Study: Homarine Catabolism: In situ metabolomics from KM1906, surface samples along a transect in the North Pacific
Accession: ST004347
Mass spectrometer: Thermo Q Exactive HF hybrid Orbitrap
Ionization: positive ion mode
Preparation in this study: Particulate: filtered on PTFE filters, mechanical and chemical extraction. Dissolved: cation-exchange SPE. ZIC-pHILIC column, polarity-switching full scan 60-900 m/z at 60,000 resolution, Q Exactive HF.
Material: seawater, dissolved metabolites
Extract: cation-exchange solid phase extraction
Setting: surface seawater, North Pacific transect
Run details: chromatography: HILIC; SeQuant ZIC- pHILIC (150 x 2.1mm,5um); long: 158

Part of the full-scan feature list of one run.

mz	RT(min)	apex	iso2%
158.081	2.65	3.1e4	-
227.605	2.67	1.9e4	-
162.066	2.68	1.6e4	-
148.053	2.68	1.6e4	-
112.113	2.70	1.9e4	-
552.872	2.70	1.7e4	-
183.169	2.71	2.8e4	-
475.298	2.73	2.1e4	-
184.061	2.74	2.3e4	-
182.118	2.74	2.2e4	-
124.097	2.74	2.2e4	-
411.057	2.74	2.2e4	-
137.035	2.76	4.6e4	-
140.082	2.76	1.8e4	-
160.133	2.77	2.5e4	-
86.085	2.77	2.3e4	-
227.602	2.77	2.2e4	-
155.107	2.77	2.0e4	-
302.306	2.77	1.8e4	-
267.077	2.77	1.7e4	-
155.045	2.79	5.0e4	-
474.894	2.79	3.9e4	-
319.055	2.79	1.9e4	-
218.212	2.81	2.6e4	-
131.090	2.81	2.0e4	-
154.050	2.81	1.9e4	-
141.114	2.82	8.3e4	-
358.235	2.82	3.3e4	-
186.953	2.82	2.0e4	-
493.328	2.82	1.8e4	-
275.278	2.82	1.6e4	-
359.054	2.82	1.6e4	-
171.102	2.82	1.6e4	-
148.097	2.84	1.8e4	-
371.328	2.84	1.6e4	-
133.106	2.85	2.7e4	-
322.911	2.85	2.3e4	-
340.349	2.85	1.8e4	-
170.154	2.85	1.7e4	-
192.096	2.87	6.3e4	-
315.191	2.87	5.3e4	-
193.095	2.87	2.2e4	-
152.128	2.87	1.9e4	-
239.128	2.87	1.6e4	-
400.888	2.89	8.9e4	-
190.061	2.89	2.4e4	-
497.970	2.89	1.8e4	-
425.267	2.89	1.7e4	-
259.022	2.90	2.3e4	-
128.071	2.90	2.3e4	-
147.077	2.90	2.2e4	-
113.079	2.90	2.1e4	-
384.146	2.90	2.1e4	-
197.129	2.90	1.6e4	-
294.952	2.92	8.8e4	-
360.249	2.92	6.3e4	-
138.066	2.92	4.6e4	-
302.306	2.92	1.8e4	-
104.108	2.92	1.8e4	-
149.978	2.92	1.6e4	-
136.112	2.92	1.6e4	-
107.061	2.93	4.9e4	-
97.051	2.93	3.3e4	-
70.041	2.93	2.7e4	-
126.067	2.93	2.5e4	-
178.050	2.93	2.4e4	-
144.081	2.93	2.3e4	-
297.042	2.93	2.1e4	-
125.082	2.93	1.6e4	-
114.128	2.93	1.6e4	-
153.066	2.93	1.6e4	-
318.301	2.93	1.5e4	-
69.046	2.95	6.7e4	-
110.072	2.95	4.5e4	-
105.045	2.95	4.2e4	-
205.061	2.95	2.9e4	-
428.276	2.95	2.4e4	-
330.264	2.95	2.0e4	-
153.091	2.95	1.7e4	-
335.979	2.96	5.2e4	-
84.081	2.96	2.4e4	-
552.872	2.96	2.3e4	-
186.186	2.96	2.2e4	-
115.087	2.96	2.1e4	-
219.048	2.96	2.0e4	-
158.097	2.96	1.8e4	-
369.135	2.98	6.7e4	-
280.046	2.98	3.2e4	-
153.057	2.98	2.8e4	-
263.042	2.98	2.1e4	-
359.055	2.98	2.0e4	-
165.139	2.98	2.0e4	-
134.091	2.98	1.9e4	-
145.986	2.98	1.5e4	-
197.021	2.99	3.4e4	-
389.090	2.99	2.5e4	-
226.054	2.99	2.3e4	-
334.311	2.99	1.5e4	-
150.027	3.01	2.1e4	-
438.380	3.01	2.0e4	-
